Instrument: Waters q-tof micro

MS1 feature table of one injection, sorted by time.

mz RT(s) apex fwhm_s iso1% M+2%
1127.070 579 6.0e3 3 77 48
1147.987 579 2.5e3 3 81 35
1101.053 580 1.1e4 3 85 38
1106.009 580 5.0e3 2 82 30
1121.980 580 3.9e3 3 75 48
1142.076 581 1.6e3 3 - -
1075.039 581 5.9e3 3 76 33
1079.992 582 2.7e3 3 67 27
1095.964 582 2.0e3 2 85 43
181.034 583 1.7e3 7 - -
326.379 584 1.6e3 12 - -
968.921 585 1.5e3 2 78 41
911.799 585 2.9e3 3 66 26
916.883 585 2.6e3 3 78 -
942.902 585 1.5e3 2 77 -
181.034 585 1.5e3 2 - -
895.822 585 1.9e3 2 - -
1059.041 586 1.4e3 2 52 47
890.870 586 7.5e3 2 64 20
896.828 586 1.4e3 2 39 -
865.855 587 7.5e3 3 33 6
864.855 587 1.2e4 2 64 21
885.785 587 4.3e3 3 58 31
869.811 587 3.8e3 2 62 18
1033.025 587 2.3e3 2 79 25
1155.105 587 2.1e3 2 92 -
1156.101 587 1.6e3 4 - -
870.831 587 2.0e3 2 - -
869.796 588 1.6e3 1 - -
1150.020 588 1.6e3 4 59 -
1129.084 588 3.3e3 3 81 -
1134.035 589 2.0e3 2 67 27
301.138 589 1.5e3 2 - -
1150.003 589 1.6e3 2 60 -
1103.072 590 2.2e3 2 89 -
918.900 594 2.2e3 3 66 47
326.378 594 1.4e3 3 - -
1061.072 594 1.3e3 1 - -
722.496 595 1.4e3 1 - -
892.886 596 5.7e3 2 70 26
913.814 596 3.5e3 3 61 16
897.841 596 1.8e3 2 80 -
914.810 597 1.8e3 3 - -
